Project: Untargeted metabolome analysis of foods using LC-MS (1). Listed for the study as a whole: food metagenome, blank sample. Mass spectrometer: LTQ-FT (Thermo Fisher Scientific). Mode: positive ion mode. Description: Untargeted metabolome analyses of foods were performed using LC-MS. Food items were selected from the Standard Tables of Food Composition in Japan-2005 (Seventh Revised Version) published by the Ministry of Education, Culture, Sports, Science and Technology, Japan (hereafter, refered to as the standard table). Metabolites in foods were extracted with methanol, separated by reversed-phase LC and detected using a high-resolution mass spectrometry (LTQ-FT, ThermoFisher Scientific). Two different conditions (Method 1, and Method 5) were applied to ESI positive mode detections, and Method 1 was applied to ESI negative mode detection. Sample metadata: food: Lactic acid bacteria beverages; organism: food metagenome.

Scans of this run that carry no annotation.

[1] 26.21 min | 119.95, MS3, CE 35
strong (>30%): 102.957 93.017

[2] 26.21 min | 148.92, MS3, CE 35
strong (>30%): 130.836

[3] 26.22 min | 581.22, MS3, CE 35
strong (>30%): 545.178 526.909 515.246 437.186
medium (5-30%): 563.428 545.820 468.220 312.420

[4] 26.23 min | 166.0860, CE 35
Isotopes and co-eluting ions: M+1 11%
strong (>30%): 119.935
medium (5-30%): 148.896

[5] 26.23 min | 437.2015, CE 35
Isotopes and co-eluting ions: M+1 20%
strong (>30%): 203.120
medium (5-30%): 419.282
weak (<5%): 401.185

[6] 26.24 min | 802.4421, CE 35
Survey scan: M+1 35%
strong (>30%): 785.605 559.532 504.443
medium (5-30%): 681.988 674.681 673.978 541.485 462.275 460.458 444.087 431.394 407.329 243.901
weak (<5%): 758.552 280.728

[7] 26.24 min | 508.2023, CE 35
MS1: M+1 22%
strong (>30%): 403.115 166.033
medium (5-30%): 498.844 496.860 496.087 490.111 480.230 472.176 459.361 448.109 426.897 425.875 418.485 417.832 375.211 374.084 324.974
weak (<5%): 446.219 436.228 409.834 343.076 328.138

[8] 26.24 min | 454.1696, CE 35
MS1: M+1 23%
strong (>30%): 432.674 329.115 292.953 288.790 166.062
medium (5-30%): 442.265 436.398 427.519 419.248 394.196 363.726 328.086 185.066
weak (<5%): 426.810 271.165

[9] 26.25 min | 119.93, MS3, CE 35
strong (>30%): 93.008
medium (5-30%): 103.071

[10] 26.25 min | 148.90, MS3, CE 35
strong (>30%): 130.895

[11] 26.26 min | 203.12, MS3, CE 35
strong (>30%): 185.108 69.917
medium (5-30%): 116.154

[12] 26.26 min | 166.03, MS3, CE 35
strong (>30%): 119.939
medium (5-30%): 148.661

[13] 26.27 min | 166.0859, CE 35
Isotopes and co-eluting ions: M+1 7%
strong (>30%): 119.960
medium (5-30%): 148.885

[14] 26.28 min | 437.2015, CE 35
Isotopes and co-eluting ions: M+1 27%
strong (>30%): 203.153
medium (5-30%): 419.191
weak (<5%): 424.385 332.182

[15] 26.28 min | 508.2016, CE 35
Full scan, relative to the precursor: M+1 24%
strong (>30%): 165.986
medium (5-30%): 490.010 474.025 467.840 448.119 444.543 426.975 426.357 417.650 404.314 403.196 385.363 345.815 324.812 162.827
weak (<5%): 430.142 384.756 381.814 327.965

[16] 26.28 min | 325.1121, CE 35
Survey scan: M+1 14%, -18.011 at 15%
strong (>30%): 269.213 268.151
medium (5-30%): 307.090 288.924 288.241 270.968
weak (<5%): 253.052 212.067 162.851

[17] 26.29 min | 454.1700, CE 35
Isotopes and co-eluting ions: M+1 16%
strong (>30%): 329.330 293.284 288.871 166.033
medium (5-30%): 444.827 435.768 432.802 427.381 353.147 346.382 312.182 284.277 257.319 223.114
weak (<5%): 287.911

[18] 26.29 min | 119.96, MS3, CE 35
strong (>30%): 93.029
medium (5-30%): 102.952 90.850

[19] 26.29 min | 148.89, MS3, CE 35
strong (>30%): 131.033

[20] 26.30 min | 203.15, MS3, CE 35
strong (>30%): 185.053 69.930
medium (5-30%): 115.960
weak (<5%): 174.824

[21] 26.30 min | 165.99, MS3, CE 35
strong (>30%): 120.027

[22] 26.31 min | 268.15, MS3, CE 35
strong (>30%): 212.154

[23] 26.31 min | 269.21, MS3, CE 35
strong (>30%): 213.059
medium (5-30%): 253.074 212.134

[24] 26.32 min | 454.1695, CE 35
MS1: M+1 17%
strong (>30%): 441.824 293.183 288.818 166.037
medium (5-30%): 446.119 442.723 436.178 435.416 427.433 426.413 404.751 394.194 329.204 287.980 270.892
weak (<5%): 444.972 275.025

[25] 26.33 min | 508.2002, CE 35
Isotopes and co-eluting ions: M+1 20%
strong (>30%): 166.101
medium (5-30%): 498.681 495.839 454.065 453.405 427.154 426.370 417.958 409.133 403.320 342.844 325.282 163.005
weak (<5%): 427.874 327.872

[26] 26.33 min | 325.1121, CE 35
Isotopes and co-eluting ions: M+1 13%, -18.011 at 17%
strong (>30%): 307.023 288.890 269.230 268.211
medium (5-30%): 316.010 271.107 253.180 212.205 162.869 144.868
weak (<5%): 286.813 216.815 213.112

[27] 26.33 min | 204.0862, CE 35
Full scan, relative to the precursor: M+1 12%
strong (>30%): 186.059 167.995 144.015 126.006 113.930
medium (5-30%): 162.048 155.998 144.996 138.096 95.932
weak (<5%): 187.162 163.024 149.929 126.986

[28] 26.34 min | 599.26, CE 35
strong (>30%): 581.239 545.215 515.244
medium (5-30%): 563.176 497.242 433.947 433.003 311.182 271.947
weak (<5%): 590.335 555.578 551.421 540.729 527.064 517.610 500.301 275.226 271.209 203.209

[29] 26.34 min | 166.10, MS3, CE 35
strong (>30%): 120.004
medium (5-30%): 148.079

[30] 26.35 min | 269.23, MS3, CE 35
strong (>30%): 213.166 212.234
medium (5-30%): 253.214 225.458
weak (<5%): 197.179

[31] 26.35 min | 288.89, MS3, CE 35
strong (>30%): 271.311 253.222

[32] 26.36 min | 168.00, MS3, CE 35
strong (>30%): 150.054 138.022 125.973 109.911
medium (5-30%): 139.893 127.000
weak (<5%): 81.970

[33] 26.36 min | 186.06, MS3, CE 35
strong (>30%): 167.967 125.868
medium (5-30%): 155.867 95.948 83.821
weak (<5%): 93.772

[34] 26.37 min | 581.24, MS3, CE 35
strong (>30%): 545.108 515.264
medium (5-30%): 563.316 526.994 482.199 450.488 392.914 333.314 325.009 313.550 238.143
weak (<5%): 342.898

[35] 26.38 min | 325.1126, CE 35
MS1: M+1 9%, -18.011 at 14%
strong (>30%): 288.778 269.181 268.210
medium (5-30%): 307.125 286.816 271.018 258.893 212.098
weak (<5%): 162.991

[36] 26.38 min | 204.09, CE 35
strong (>30%): 186.020 168.011 143.924 125.938 113.911
medium (5-30%): 187.035 156.021 149.972 145.010 137.989 126.946 95.947
weak (<5%): 97.066 83.992

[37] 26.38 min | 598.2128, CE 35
strong (>30%): 581.233 545.198 515.222
medium (5-30%): 587.271 527.463 434.235 379.240 272.224 271.061
weak (<5%): 582.557 574.868 561.778 510.176 416.322

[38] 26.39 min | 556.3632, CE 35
strong (>30%): 548.113 537.828 527.731 474.844 391.121
medium (5-30%): 538.477 525.089 519.819 424.156 412.469 391.745 383.708 373.068 332.206
weak (<5%): 539.522

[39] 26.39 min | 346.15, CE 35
strong (>30%): 166.052
medium (5-30%): 336.949 329.393 328.344 310.363 276.254 249.126 119.959

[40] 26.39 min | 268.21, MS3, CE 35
strong (>30%): 212.102
weak (<5%): 252.193 213.207

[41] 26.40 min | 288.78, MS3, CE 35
strong (>30%): 270.979 241.186 126.966

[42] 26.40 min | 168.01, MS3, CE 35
strong (>30%): 137.940 125.933 109.959
medium (5-30%): 149.974 140.095 124.061 113.974 109.035
weak (<5%): 126.963

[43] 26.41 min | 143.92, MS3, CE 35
strong (>30%): 125.909
weak (<5%): 97.764

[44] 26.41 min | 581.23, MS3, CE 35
strong (>30%): 515.285 163.571
medium (5-30%): 563.456 545.403 476.055 343.235

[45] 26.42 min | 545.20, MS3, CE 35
strong (>30%): 527.341 343.261
medium (5-30%): 515.298 440.611 422.053 349.450 315.250 230.407 203.054

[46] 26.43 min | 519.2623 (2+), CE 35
strong (>30%): 501.333 492.423 477.342 429.492 411.410
medium (5-30%): 875.598 811.468 794.624 679.667 653.355 595.492 510.500 502.036 483.715 478.221 438.304 420.199 396.216 227.165
weak (<5%): 414.614 412.129 317.472

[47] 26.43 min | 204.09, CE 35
strong (>30%): 186.075 168.011 144.011 125.908 113.969
medium (5-30%): 156.048 149.905 144.954 137.962 127.010 95.934
weak (<5%): 187.016 162.037 96.963 83.894

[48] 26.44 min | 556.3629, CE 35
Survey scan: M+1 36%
strong (>30%): 545.168 543.905 542.871 541.457 538.538 535.177 531.713 507.765 490.691 473.975 391.248
medium (5-30%): 549.161 524.360 520.934 494.551 489.303 458.307 431.010 428.329 394.193 367.879 225.993

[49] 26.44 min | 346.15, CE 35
strong (>30%): 166.068
medium (5-30%): 337.335 328.206 327.326 322.887 302.186 300.080 269.272 243.905
weak (<5%): 334.720 312.151 311.300

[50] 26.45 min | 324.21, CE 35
strong (>30%): 268.220

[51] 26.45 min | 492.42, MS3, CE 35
strong (>30%): 483.437 474.334
medium (5-30%): 484.126 465.365

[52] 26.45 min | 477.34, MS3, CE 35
strong (>30%): 468.499
medium (5-30%): 459.916 459.291 450.371 435.387
weak (<5%): 451.201

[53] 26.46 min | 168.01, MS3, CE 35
strong (>30%): 149.995 126.029 109.968
medium (5-30%): 139.894 137.964 127.017 121.901 107.840 83.991
weak (<5%): 124.866

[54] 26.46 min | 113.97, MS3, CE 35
strong (>30%): 95.914
medium (5-30%): 96.876

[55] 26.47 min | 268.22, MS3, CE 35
strong (>30%): 212.071
medium (5-30%): 252.122

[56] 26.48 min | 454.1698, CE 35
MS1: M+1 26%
strong (>30%): 291.007
medium (5-30%): 447.368 438.237 437.408 427.809 401.700 129.110
weak (<5%): 446.468 419.938 405.775 293.203 276.099 166.112

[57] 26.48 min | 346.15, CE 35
strong (>30%): 166.114
medium (5-30%): 336.847 317.983 119.940
weak (<5%): 275.189 179.045

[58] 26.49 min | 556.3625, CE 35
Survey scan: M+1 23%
strong (>30%): 544.520 539.249 537.985 527.983 505.497 496.509 391.220
medium (5-30%): 536.325 526.263 377.893 373.359 165.936

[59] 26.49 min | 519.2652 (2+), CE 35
strong (>30%): 501.318 492.282 477.259
medium (5-30%): 811.509 512.175 510.326 493.072 483.426 478.421 438.339 430.011 429.328 420.311 411.179 396.321
weak (<5%): 649.384 647.202 595.404 453.817 450.443 431.931 364.605

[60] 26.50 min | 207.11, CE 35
strong (>30%): 189.014 150.995 133.038
medium (5-30%): 197.936 178.853 177.171 172.873 165.021 162.825 160.967 156.800 146.950 145.052
weak (<5%): 190.013 186.793 149.125 97.013
